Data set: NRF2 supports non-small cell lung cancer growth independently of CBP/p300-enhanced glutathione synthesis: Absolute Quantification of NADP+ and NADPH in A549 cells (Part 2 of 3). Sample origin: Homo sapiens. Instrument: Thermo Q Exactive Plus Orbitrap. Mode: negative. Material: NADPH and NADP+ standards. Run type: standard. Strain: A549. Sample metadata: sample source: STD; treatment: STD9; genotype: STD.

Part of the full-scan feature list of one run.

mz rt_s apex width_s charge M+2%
210.009 129 3.4e4 10 - -
396.983 129 3.2e4 19 - -
241.217 129 2.9e4 3 - -
639.950 129 2.6e4 3 - -
73.030 129 4.7e5 5 - -
172.081 129 2.4e5 10 - -
61.021 129 6.7e4 2 - -
217.338 129 3.3e4 9 - -
61.021 129 8.4e4 2 - -
77.970 129 3.0e4 5 - -
383.014 129 2.8e4 5 - -
132.982 130 1.4e6 1 - -
94.981 130 9.4e5 2 - -
136.975 130 6.3e4 44 - -
362.982 130 4.0e4 21 - -
494.302 130 3.8e4 8 - -
93.035 130 3.6e4 12 - -
381.010 130 9.5e5 85 - -
217.012 130 5.7e5 37 - -
359.015 130 3.7e5 31 - -
141.023 130 3.4e5 264 - -
76.970 130 3.1e5 4 - -
224.993 130 2.2e5 40 - -
175.000 130 6.5e4 2 - -
269.013 130 5.5e4 28 - -
157.054 130 5.0e4 8 - -
517.004 130 3.8e4 20 - -
537.344 130 3.8e4 18 - -
802.952 130 3.7e4 18 - -
336.899 130 3.6e4 6 - -
204.026 130 3.6e4 32 - -
171.139 130 3.4e4 33 - -
248.979 130 3.2e4 3 - -
208.935 130 4.0e5 115 - -
189.008 130 7.6e4 56 - -
361.012 130 5.9e4 18 - -
720.949 130 5.7e4 32 - -
572.975 130 4.1e4 17 - -
285.026 130 4.0e4 25 - -
622.006 130 3.5e4 18 - -
186.114 130 3.3e4 6 - -
650.981 130 2.8e4 7 - -
60.020 131 6.2e4 4 - -
261.186 131 3.9e4 12 - -
385.002 131 3.4e4 16 - -
159.015 131 3.3e4 4 - -
237.993 131 3.1e4 15 - -
137.036 131 2.7e4 6 - -
137.987 131 2.7e4 6 - -
173.954 131 2.6e4 2 - -
223.001 131 4.4e4 31 - -
208.065 131 3.8e4 3 - -
224.120 131 3.0e4 3 - -
132.982 132 1.3e6 2 - -
283.029 132 2.3e5 36 - -
216.974 132 5.6e4 6 - -
367.997 132 3.1e4 8 - -
217.017 132 2.7e5 45 - -
203.001 132 3.4e4 12 - -
187.019 132 2.8e4 6 - -
155.002 132 2.5e5 4 - -
217.049 132 4.1e4 6 - -
172.101 133 5.9e4 7 - -
217.036 133 5.5e4 7 - -
216.967 133 4.7e4 3 - -
172.950 133 4.6e4 4 - -
141.012 133 3.3e5 11 - -
174.985 133 5.5e4 3 - -
172.081 133 2.4e5 9 - -
172.081 133 2.3e5 8 - -
154.941 133 7.2e4 7 - -
171.103 133 3.9e4 21 - -
126.997 133 3.6e4 6 - -
603.963 134 4.6e4 1 - -
84.951 134 3.7e4 20 - -
235.083 134 3.2e4 9 - -
113.025 134 3.0e4 18 - -
191.035 134 2.8e4 12 - -
175.061 134 2.6e4 9 - -
217.073 134 3.0e4 6 - -
172.994 134 2.6e4 9 - -
155.947 134 1.0e6 6 - -
76.970 134 3.3e5 2 - -
117.056 135 2.8e4 3 - -
225.024 135 3.9e4 4 - -
574.969 135 3.3e4 21 - -
208.065 135 3.3e4 2 - -
172.104 135 3.3e4 2 - -
383.015 135 3.0e4 4 - -
65.015 135 1.2e6 3 - -
202.027 135 3.3e5 42 - -
540.002 135 6.5e4 23 - -
60.020 135 5.5e4 5 - -
365.032 135 4.3e4 17 - -
203.023 136 4.5e5 50 - -
285.047 136 2.6e4 9 - -
202.978 136 8.1e4 12 - -
216.957 136 3.4e4 14 - -
352.978 136 3.4e4 5 - -
265.148 136 3.0e4 5 - -
288.984 136 2.9e4 2 - -
210.932 136 1.6e5 101 - -
78.967 136 2.9e4 9 - -
76.970 137 3.7e5 2 - -
236.992 137 1.8e5 34 - -
131.062 137 7.8e4 20 - -
467.302 137 3.7e4 3 - -
572.975 137 2.9e4 4 - -
125.043 137 2.6e4 11 - -
94.981 137 1.0e6 4 - -
155.002 137 2.5e5 3 - -
216.980 137 6.6e4 2 - -
217.038 137 4.5e4 3 - -
242.166 137 3.3e4 11 - -
254.949 137 2.7e4 3 - -
65.015 137 1.0e6 3 - -
205.983 137 2.7e4 3 - -
135.971 138 7.4e5 3 - -
509.313 138 3.6e4 35 - -
216.966 138 3.3e4 2 - -
144.025 138 3.2e4 29 - -
217.092 138 2.7e4 13 - -
202.980 138 6.0e4 3 - -
174.985 138 5.0e4 4 - -
221.002 138 2.6e4 5 - -
157.054 138 4.6e4 7 - -
132.982 139 1.1e6 2 - -
73.030 139 4.8e5 5 - -
136.937 139 3.9e5 45 - -
511.329 139 2.4e5 75 - -
141.028 139 5.7e4 7 - -
172.950 139 5.0e4 6 - -
216.977 139 4.8e4 9 - -
240.151 139 3.4e4 4 - -
172.104 139 3.3e4 5 - -
217.107 139 2.9e4 4 - -
130.088 139 2.7e4 4 - -
135.971 139 6.0e5 2 - -
644.963 139 1.1e5 6 - -
217.030 139 5.2e4 6 - -
217.037 139 4.7e4 3 - -
159.015 139 2.9e4 15 - -
198.954 139 2.8e4 4 - -
65.015 140 9.5e5 3 - -
141.034 140 3.0e4 9 - -
61.990 140 2.6e4 2 - -
523.021 140 3.1e4 18 - -
416.980 140 2.6e4 8 - -
94.981 141 9.9e5 3 - -
76.970 141 3.4e5 4 - -
174.985 141 4.8e4 2 - -
209.155 141 2.8e4 7 - -
207.030 141 3.2e4 9 - -
141.032 141 3.2e4 8 - -
96.977 141 3.7e5 12 - -
172.950 141 4.7e4 3 - -
212.120 141 3.8e4 12 - -
202.126 141 2.6e4 22 - -
77.970 142 3.4e4 9 - -
172.082 142 2.2e5 7 - -
175.040 142 2.7e4 3 - -
135.971 142 6.7e5 13 - -
76.970 142 3.5e5 2 - -
217.072 142 3.1e4 4 - -
220.960 142 3.1e4 10 - -
219.175 142 2.9e4 11 - -
253.075 142 2.7e4 5 - -
419.281 143 6.1e4 35 - -
209.934 143 5.5e4 18 - -
238.990 143 3.9e4 16 - -
204.971 143 2.6e4 9 - -
217.033 143 3.9e4 6 - -
641.956 143 2.7e4 8 - -
174.985 143 4.4e4 6 - -
147.066 143 2.5e4 9 - -
155.947 144 1.3e6 5 - -
141.024 144 2.6e5 2 - -
188.035 144 5.1e4 52 - -
172.075 144 4.3e4 4 - -
137.036 144 3.1e4 26 - -
65.015 144 9.1e5 2 - -
141.012 144 3.4e5 11 - -
60.020 144 7.3e4 4 - -
172.950 144 5.5e4 3 - -
118.030 144 3.9e4 4 - -
76.970 144 3.6e5 3 - -
236.166 144 3.7e4 40 - -
138.934 145 3.4e4 35 - -
65.015 145 9.0e5 4 - -
433.297 145 9.5e4 42 - -
565.968 145 3.2e4 5 - -
132.982 145 9.3e5 1 - -
247.041 145 3.8e4 38 - -
155.947 146 1.3e6 2 - -
73.030 146 5.1e5 6 - -
216.983 146 7.5e4 8 - -
512.331 146 7.4e4 64 - -
559.952 146 3.8e4 4 - -
261.186 146 2.8e4 13 - -
306.027 146 2.7e4 7 - -
